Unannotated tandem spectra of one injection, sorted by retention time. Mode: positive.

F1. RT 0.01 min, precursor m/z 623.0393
393.971; 1363
413.977; 982
415.972; 783
455.988; 1607
475.994; 1703
477.989; 3155
540.006; 7972
541.010; 858
558.017; 2521
623.032; 10000

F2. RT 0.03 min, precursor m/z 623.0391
393.970; 1592
413.978; 1027
415.972; 1170
455.986; 1436
475.994; 1763
477.989; 3278
540.007; 8078
541.009; 1013
558.017; 2700
623.032; 10000

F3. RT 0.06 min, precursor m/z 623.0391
393.971; 1523
413.979; 1060
415.973; 1144
455.989; 1255
475.994; 1656
477.989; 2859
540.007; 8172
541.008; 795
558.017; 2537
623.032; 10000

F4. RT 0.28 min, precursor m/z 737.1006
70.066; 215
114.066; 1270
116.071; 2642
117.074; 313
231.096; 132
325.115; 142
622.029; 10000
623.031; 1307
624.038; 188

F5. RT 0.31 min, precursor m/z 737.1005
114.066; 529
116.071; 1311
622.029; 10000
623.034; 1035

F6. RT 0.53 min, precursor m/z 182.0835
65.039; 807
77.039; 2474
91.054; 10000
92.058; 559
95.049; 2507
105.045; 1129
107.049; 3188
119.049; 1648
123.045; 820
136.076; 698

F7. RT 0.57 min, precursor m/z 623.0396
393.971; 1642
413.977; 1024
415.972; 1142
455.988; 1425
475.995; 1448
477.989; 3444
540.006; 8986
541.010; 1010
558.018; 2741
623.032; 10000

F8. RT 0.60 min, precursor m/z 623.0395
331.955; 865
393.971; 1513
413.978; 1029
415.972; 1130
455.987; 1302
475.993; 1619
477.991; 3509
540.006; 9283
558.016; 2986
623.030; 10000

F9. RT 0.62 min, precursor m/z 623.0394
393.971; 1367
413.977; 1200
415.972; 952
455.988; 1702
475.993; 1770
477.989; 3061
540.006; 8377
541.009; 881
558.016; 2690
623.032; 10000

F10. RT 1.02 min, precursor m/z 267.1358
77.040; 992
103.054; 2440
110.035; 2598
117.056; 554
120.082; 8120
121.084; 894
135.031; 4343
136.031; 852
152.057; 10000
153.040; 645

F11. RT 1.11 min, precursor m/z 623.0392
393.972; 1624
413.976; 1058
415.972; 1423
455.986; 1538
475.993; 1812
477.990; 3591
540.007; 10000
541.011; 908
558.018; 2843
623.031; 9983

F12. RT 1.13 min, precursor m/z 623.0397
393.971; 1594
413.978; 947
415.971; 901
455.987; 1509
475.995; 1814
477.989; 3084
540.007; 8397
541.010; 1020
558.017; 2917
623.032; 10000

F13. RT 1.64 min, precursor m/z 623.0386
331.954; 811
393.971; 1771
415.971; 1064
455.989; 1517
475.994; 1935
477.990; 3382
540.007; 8406
541.009; 998
558.018; 2665
623.030; 10000

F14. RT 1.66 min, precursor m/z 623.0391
331.954; 912
393.972; 1593
413.980; 1018
415.974; 1174
455.988; 1151
475.995; 1805
477.989; 3075
540.006; 8623
558.017; 2754
623.032; 10000

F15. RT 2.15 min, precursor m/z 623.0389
393.972; 1621
413.976; 933
415.973; 1202
455.989; 1546
475.995; 2014
477.990; 3974
540.007; 8895
541.005; 1114
558.018; 3012
623.032; 10000

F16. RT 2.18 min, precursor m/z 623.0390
393.971; 1365
413.978; 980
415.973; 964
455.988; 1241
475.993; 1615
477.990; 2844
540.007; 8043
541.009; 934
558.016; 2328
623.032; 10000

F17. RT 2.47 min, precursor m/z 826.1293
138.055; 164
146.061; 151
188.071; 3379
189.074; 308
204.086; 106
205.098; 1821
206.100; 391
622.029; 10000
623.034; 1852
624.031; 235

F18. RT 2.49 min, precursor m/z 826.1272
138.054; 168
146.062; 326
188.071; 2944
189.071; 140
205.097; 1754
206.101; 317
209.077; 102
622.029; 10000
623.030; 1288
624.031; 260

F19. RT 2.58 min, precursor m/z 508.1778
120.080; 469
136.068; 621
227.066; 497
244.126; 697
249.131; 518
314.128; 10000
315.134; 1898
332.142; 6006
333.148; 1877
334.148; 407

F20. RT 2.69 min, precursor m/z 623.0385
393.969; 1351
413.977; 1322
415.973; 1176
455.987; 1356
475.993; 1960
477.989; 3435
540.006; 8323
541.008; 1104
558.015; 2918
623.032; 10000

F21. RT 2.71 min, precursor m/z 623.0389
393.972; 1706
413.977; 823
415.974; 1198
455.986; 1278
475.995; 1871
477.990; 3850
540.006; 8823
541.010; 1035
558.016; 2831
623.032; 10000

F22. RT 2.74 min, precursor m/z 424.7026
70.064; 1224
120.081; 10000
121.083; 977
191.118; 2549
219.112; 1342
255.146; 2773
288.080; 646
314.168; 651
343.210; 2751
389.161; 635

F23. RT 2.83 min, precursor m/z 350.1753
70.065; 10000
72.083; 1490
84.045; 3943
84.080; 2341
86.098; 2142
91.055; 966
110.070; 2362
120.081; 6411
129.102; 1317
136.074; 1207

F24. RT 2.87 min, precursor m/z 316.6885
70.066; 1649
72.081; 2925
112.087; 1674
116.070; 5264
127.040; 1576
171.149; 1844
180.102; 2786
216.124; 1949
239.150; 10000
256.180; 1471

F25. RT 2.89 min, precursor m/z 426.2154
70.065; 1560
84.081; 1586
136.075; 2162
147.112; 3066
181.061; 1705
215.140; 1769
217.083; 5801
237.123; 2236
244.166; 10000
343.162; 1461

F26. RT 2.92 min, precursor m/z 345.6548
70.066; 4890
84.046; 2771
84.081; 5024
86.097; 8315
110.072; 3347
127.087; 3301
129.102; 8521
186.124; 5098
201.124; 3486
229.156; 10000

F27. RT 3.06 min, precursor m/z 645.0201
187.107; 4522
244.125; 10000
354.177; 3027
452.229; 2797
645.016; 5366

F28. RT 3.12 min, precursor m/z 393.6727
70.066; 10000
120.085; 3680
164.130; 4110
181.095; 5029
183.152; 8343
212.144; 4356
245.105; 3741
249.141; 6382
296.143; 4968
343.954; 3987

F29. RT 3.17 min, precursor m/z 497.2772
70.066; 1772
101.071; 1327
203.102; 10000
209.091; 2568
226.118; 1516
243.145; 1289
307.174; 1261
354.178; 1583
393.246; 1251
420.267; 1782

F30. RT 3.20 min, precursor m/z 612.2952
126.056; 9033
136.075; 10000
168.065; 1306
181.096; 1328
204.088; 3804
229.122; 1458
246.144; 2111
278.115; 2598
346.177; 3208
392.185; 2255

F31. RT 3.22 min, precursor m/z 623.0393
393.971; 1876
413.977; 1253
415.972; 1319
455.990; 1686
475.993; 1907
477.989; 3198
540.006; 9615
541.010; 1143
558.018; 3065
623.032; 10000

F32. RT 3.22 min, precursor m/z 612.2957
126.056; 3977
136.075; 10000
204.088; 3770
213.094; 1147
246.146; 1527
261.087; 1389
278.114; 3650
346.178; 2656
392.180; 1708
409.210; 1639

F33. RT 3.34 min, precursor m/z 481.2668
70.065; 621
84.043; 584
85.028; 592
120.079; 1050
199.146; 577
213.089; 3269
214.097; 1058
223.154; 473
268.105; 496
481.262; 10000

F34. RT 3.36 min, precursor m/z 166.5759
84.960; 2837
132.026; 2607
135.047; 3599
136.056; 10000
148.055; 2323
154.068; 1595
155.058; 4521
156.050; 1383
161.028; 4077
163.066; 4363

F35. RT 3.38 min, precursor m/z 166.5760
84.960; 10000
109.046; 2815
116.049; 5713
128.049; 2996
135.049; 5679
136.055; 9771
148.056; 8193
155.061; 4272
161.026; 4287
163.066; 7700

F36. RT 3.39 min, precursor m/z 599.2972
130.049; 378
175.071; 666
183.150; 594
185.058; 535
203.065; 693
229.155; 10000
230.159; 1309
242.076; 589
312.142; 418
471.215; 414

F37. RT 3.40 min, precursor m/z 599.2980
70.066; 1571
175.067; 423
203.069; 565
211.144; 406
229.155; 10000
230.158; 1890
244.121; 467
260.091; 445
421.217; 764
503.786; 412

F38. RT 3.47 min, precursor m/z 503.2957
70.065; 1984
147.078; 2131
197.129; 775
198.124; 1227
227.107; 1605
244.128; 10000
245.133; 1005
391.201; 1448
467.266; 2030
468.252; 1245

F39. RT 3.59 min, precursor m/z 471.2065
95.012; 2325
105.070; 1940
121.066; 1305
161.059; 10000
162.064; 1311
187.075; 1187
205.047; 1174
213.092; 2170
367.192; 1774
425.195; 4763

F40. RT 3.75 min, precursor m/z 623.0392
393.970; 1620
413.977; 1448
415.974; 1311
455.988; 1555
475.994; 1883
477.990; 3959
540.006; 9838
541.010; 929
558.016; 3344
623.032; 10000

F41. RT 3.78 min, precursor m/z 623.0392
393.970; 1452
413.976; 986
415.972; 819
455.989; 1255
475.995; 1807
477.990; 3357
540.006; 8345
541.010; 661
558.017; 2450
623.032; 10000

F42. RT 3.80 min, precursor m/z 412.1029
104.011; 142
231.056; 1155
232.057; 211
294.122; 468
314.086; 227
314.130; 10000
315.132; 2517
332.141; 5264
333.145; 1259
334.151; 209

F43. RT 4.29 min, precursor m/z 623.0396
393.972; 1340
413.974; 766
415.972; 987
455.988; 1396
475.994; 1377
477.990; 2842
540.006; 7360
541.010; 741
558.017; 2360
623.031; 10000

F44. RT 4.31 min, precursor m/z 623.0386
331.952; 703
393.972; 1162
415.973; 1054
455.987; 1375
475.995; 1655
477.988; 2796
540.007; 8343
541.006; 1081
558.017; 2435
623.031; 10000

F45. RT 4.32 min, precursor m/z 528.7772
254.205; 622
277.132; 542
457.205; 1108
485.121; 1075
528.770; 10000

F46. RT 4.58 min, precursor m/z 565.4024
158.087; 324
175.121; 440
211.149; 205
337.258; 291
391.457; 223
470.290; 823
494.340; 395
547.380; 376
563.300; 211
565.396; 10000

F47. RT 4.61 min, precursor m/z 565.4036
158.092; 729
177.124; 361
337.253; 698
412.283; 647
470.290; 3621
471.298; 457
472.294; 399
494.337; 381
499.129; 647
565.395; 10000

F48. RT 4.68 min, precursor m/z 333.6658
85.030; 3872
98.976; 6006
107.086; 4360
109.101; 4390
158.996; 10000
192.020; 4971
219.021; 3721
235.130; 4756
244.133; 7651
253.137; 6221

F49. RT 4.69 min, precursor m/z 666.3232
209.084; 346
309.168; 380
486.258; 488
504.265; 2140
505.262; 613
622.031; 936
666.316; 10000

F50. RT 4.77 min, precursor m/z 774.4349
165.129; 386
299.136; 903
322.250; 381
339.268; 746
340.278; 762
414.299; 10000
415.305; 3030
416.311; 432
432.310; 2559
433.311; 665

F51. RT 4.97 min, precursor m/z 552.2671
175.117; 275
197.081; 186
431.256; 193
454.292; 10000
455.294; 3765
456.294; 341
470.244; 196
472.302; 322
549.401; 1901
550.398; 663

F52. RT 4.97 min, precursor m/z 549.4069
197.083; 236
201.162; 265
414.297; 447
454.292; 10000
455.296; 2283
472.303; 356
512.288; 218
523.268; 233
549.401; 2231

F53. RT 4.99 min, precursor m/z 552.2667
311.149; 286
379.264; 337
454.294; 10000
455.295; 3984
515.162; 378
549.401; 1365
550.404; 447

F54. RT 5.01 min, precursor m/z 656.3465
458.267; 3605
476.275; 10000
477.277; 2660
516.285; 2762
600.302; 2762
601.313; 2965
618.323; 2358

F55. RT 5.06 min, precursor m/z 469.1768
159.028; 2791
269.125; 1488
275.129; 1964
281.126; 1213
286.132; 1644
287.140; 1116
293.139; 2917
299.139; 10000
300.144; 3252
466.197; 989

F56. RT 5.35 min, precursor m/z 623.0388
331.954; 905
393.971; 1805
413.977; 986
415.970; 1078
455.988; 1529
475.995; 1860
477.988; 3315
540.006; 9185
558.017; 2744
623.030; 10000

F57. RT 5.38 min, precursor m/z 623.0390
331.954; 1483
393.969; 1972
413.977; 1682
415.974; 1468
455.989; 2227
475.995; 2422
477.989; 4533
540.007; 10000
558.019; 2907
623.033; 9750

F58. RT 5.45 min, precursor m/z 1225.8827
355.264; 1383
356.267; 346
373.274; 4795
374.278; 1103
391.286; 621
799.573; 1614
800.577; 707
817.582; 10000
818.586; 4968
819.590; 1475

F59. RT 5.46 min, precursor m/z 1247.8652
426.322; 815
427.325; 592
431.278; 2805
432.281; 713
817.581; 577
818.587; 1183
819.588; 443
839.565; 10000
840.569; 5078
841.572; 1478

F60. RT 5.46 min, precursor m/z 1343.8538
431.276; 276
839.564; 10000
840.568; 5376
841.572; 1504
842.574; 296

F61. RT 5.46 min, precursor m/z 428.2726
147.116; 221
213.164; 346
245.154; 558
247.168; 222
319.242; 272
337.254; 392
355.264; 10000
356.267; 2319
357.271; 322
373.273; 1248

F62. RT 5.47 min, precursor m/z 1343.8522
431.276; 311
432.277; 162
839.565; 10000
840.566; 4919
841.575; 1935
842.573; 385
1247.863; 149

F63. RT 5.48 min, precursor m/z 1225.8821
355.265; 1101
356.266; 331
373.274; 3440
374.278; 656
391.286; 522
799.575; 756
800.571; 617
817.581; 10000
818.589; 4917
819.591; 1221

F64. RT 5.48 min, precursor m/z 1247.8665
373.275; 558
426.322; 934
431.280; 3054
432.277; 681
817.580; 676
818.581; 640
835.611; 841
839.563; 10000
840.565; 5439
841.572; 1556

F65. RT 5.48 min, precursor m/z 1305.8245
489.235; 3735
491.232; 1088
839.563; 1414
840.574; 1453
842.575; 438
861.551; 577
897.523; 10000
898.530; 5283
899.521; 4492
900.523; 2622

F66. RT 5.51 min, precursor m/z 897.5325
431.274; 478
432.278; 956
489.235; 10000
489.320; 1503
490.245; 2837
490.316; 478
491.232; 2551
492.238; 1365
861.536; 443
897.527; 798

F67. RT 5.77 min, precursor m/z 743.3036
237.111; 615
281.132; 756
283.109; 452
299.141; 4177
300.143; 630
415.156; 726
439.148; 1185
457.160; 10000
458.163; 1489
743.297; 682

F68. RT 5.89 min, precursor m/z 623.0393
393.971; 1745
413.976; 1047
415.977; 1061
455.988; 1475
475.996; 1752
477.988; 3470
540.007; 9033
541.010; 1136
558.017; 2491
623.033; 10000

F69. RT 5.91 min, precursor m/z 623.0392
393.974; 1353
413.979; 799
415.972; 881
455.987; 1528
475.995; 1503
477.988; 3107
540.007; 7730
541.006; 756
558.018; 2183
623.032; 10000

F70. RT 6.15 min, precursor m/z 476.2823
80.951; 699
82.946; 822
395.227; 2477
413.234; 2327
414.238; 795
431.245; 10000
432.246; 2144
449.258; 7891
450.262; 1714
467.265; 774

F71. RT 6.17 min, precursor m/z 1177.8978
357.279; 10000
358.283; 2825
359.286; 333
375.290; 3955
376.293; 1080
393.300; 828
749.572; 436
785.592; 2211
786.596; 1191
787.599; 316

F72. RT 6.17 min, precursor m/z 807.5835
357.279; 1064
358.282; 362
415.282; 10000
416.285; 2837
417.288; 338
431.242; 143
433.293; 669
434.298; 271
449.255; 166
805.529; 189

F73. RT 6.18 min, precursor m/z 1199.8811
357.280; 306
415.282; 10000
416.285; 2764
417.288; 381
433.292; 818
611.427; 462
611.931; 281
807.573; 3164
808.578; 1508
809.583; 438

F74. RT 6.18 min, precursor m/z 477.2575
395.227; 2430
396.224; 610
413.238; 3516
414.244; 1100
431.247; 10000
432.248; 2686
433.257; 638
449.257; 7520
450.261; 2998
467.266; 560

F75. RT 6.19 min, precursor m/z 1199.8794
357.280; 254
415.283; 10000
416.287; 2874
417.287; 489
433.292; 804
434.296; 382
611.929; 168
807.572; 3140
808.577; 1276
809.585; 443

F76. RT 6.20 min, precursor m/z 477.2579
395.223; 3677
396.230; 609
413.236; 4241
414.245; 626
415.272; 598
431.247; 10000
432.251; 2544
449.256; 9297
450.262; 1257
467.271; 660

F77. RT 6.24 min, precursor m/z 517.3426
95.086; 1093
104.108; 2927
125.001; 962
184.074; 10000
245.223; 1052
263.235; 1941
337.275; 1470
431.252; 1606
449.256; 1505
450.261; 1207

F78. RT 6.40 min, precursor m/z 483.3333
86.096; 717
104.108; 3005
143.014; 277
184.073; 10000
185.079; 277
186.081; 439
251.126; 324
258.112; 301
299.259; 1010
338.282; 578

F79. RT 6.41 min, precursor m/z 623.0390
393.969; 859
413.977; 1014
415.970; 719
455.985; 1594
475.990; 753
477.990; 2191
540.008; 7415
541.009; 769
558.014; 2044
623.032; 10000

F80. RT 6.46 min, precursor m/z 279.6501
86.098; 2135
104.108; 4387
112.991; 7188
125.001; 1730
131.002; 1082
136.932; 1122
162.946; 3367
184.074; 10000
192.957; 1824
240.099; 1641

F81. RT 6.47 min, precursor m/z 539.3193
86.097; 413
104.107; 5630
105.109; 284
146.982; 534
337.275; 438
483.249; 10000
484.252; 1545
502.337; 249
509.774; 264
539.312; 765

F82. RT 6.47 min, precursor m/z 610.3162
86.097; 2061
104.108; 5508
123.039; 823
137.058; 840
146.983; 883
483.250; 10000
484.251; 3135
502.333; 1420
542.319; 3359
543.321; 1057

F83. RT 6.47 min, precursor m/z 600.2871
104.107; 6562
146.983; 1057
337.275; 856
455.189; 840
483.250; 10000
484.253; 3022
485.245; 1025
542.322; 5430
543.326; 2128
558.284; 1418

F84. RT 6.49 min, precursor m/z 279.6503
86.096; 1639
104.107; 4119
112.990; 3284
118.921; 2057
125.002; 2155
136.931; 1713
162.947; 4727
180.957; 2191
184.073; 10000
192.958; 1830

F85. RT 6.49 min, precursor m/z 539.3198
86.097; 478
104.107; 5410
146.981; 330
184.074; 189
337.272; 334
483.248; 10000
484.254; 1874
502.330; 425
509.777; 202
510.275; 189

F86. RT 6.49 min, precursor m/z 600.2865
86.097; 674
104.107; 5146
146.981; 1510
321.166; 537
323.182; 708
473.197; 495
483.250; 10000
484.252; 3711
542.315; 3643
543.319; 682

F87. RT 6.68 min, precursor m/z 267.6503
86.096; 2632
104.108; 7446
112.991; 6953
118.921; 1550
136.931; 2217
154.939; 1775
162.947; 5039
180.958; 2494
184.073; 10000
192.958; 3013

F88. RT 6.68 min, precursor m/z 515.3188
86.097; 415
104.107; 4734
105.110; 216
146.982; 421
313.274; 463
459.248; 10000
460.252; 1477
478.329; 390
485.775; 270
515.314; 780

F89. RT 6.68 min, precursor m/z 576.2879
86.098; 644
104.108; 8662
140.068; 693
146.982; 706
162.944; 817
313.276; 972
459.249; 10000
460.252; 2100
478.256; 1276
518.321; 3999

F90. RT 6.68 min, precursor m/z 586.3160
86.094; 553
104.107; 6958
140.071; 658
146.983; 1415
313.271; 850
415.222; 454
459.251; 10000
460.255; 3481
518.320; 2729
519.318; 803

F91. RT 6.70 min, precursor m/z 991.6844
104.107; 890
184.073; 434
478.331; 243
496.340; 10000
497.343; 2734
498.346; 508
518.322; 554
519.324; 204
599.440; 266
991.674; 3123

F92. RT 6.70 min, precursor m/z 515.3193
86.096; 388
104.107; 5269
105.110; 234
146.982; 591
313.275; 428
459.249; 10000
460.251; 1382
478.331; 328
486.277; 152
515.313; 561

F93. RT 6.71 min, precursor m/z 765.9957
104.107; 2145
459.249; 1132
496.341; 567
515.313; 602
515.815; 500
518.321; 10000
519.327; 3640
520.328; 892
762.980; 1077
763.484; 1099

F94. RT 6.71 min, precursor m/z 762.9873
104.107; 2646
459.249; 811
496.342; 540
515.307; 1344
515.815; 341
518.323; 10000
519.328; 1981
576.287; 233
705.185; 241
762.985; 1066

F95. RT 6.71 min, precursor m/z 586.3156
104.108; 3857
123.045; 470
140.069; 518
146.983; 1285
437.199; 491
459.249; 10000
460.254; 2563
518.323; 3601
519.329; 2551
558.031; 546

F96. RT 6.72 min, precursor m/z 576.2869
86.097; 1129
104.107; 9185
146.983; 966
313.270; 1337
431.189; 764
459.251; 10000
460.257; 1111
518.316; 2734
519.327; 1140
534.287; 1281

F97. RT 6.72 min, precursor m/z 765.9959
104.107; 1959
459.245; 1711
496.339; 998
515.809; 641
518.323; 10000
519.321; 2776
520.344; 634
762.990; 1041
763.399; 561
763.478; 1129

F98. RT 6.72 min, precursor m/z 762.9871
104.108; 1368
184.076; 570
223.132; 554
459.247; 475
515.312; 854
518.322; 10000
519.331; 2864
576.267; 601
761.399; 926
762.976; 633

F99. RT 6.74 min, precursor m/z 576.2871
104.108; 4836
146.981; 1085
313.273; 1072
314.289; 596
422.021; 649
459.249; 10000
460.253; 1400
518.320; 2839
519.331; 656
534.285; 643

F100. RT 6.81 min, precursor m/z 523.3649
86.094; 285
104.107; 2629
125.001; 820
184.073; 10000
185.075; 332
186.078; 176
258.111; 275
339.286; 454
504.346; 514
523.363; 385

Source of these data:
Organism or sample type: Homo sapiens
MS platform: maXis
Clinical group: Crohn's disease
Material: feces
Dataset: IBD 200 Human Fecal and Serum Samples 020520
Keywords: human, fecal, IBD
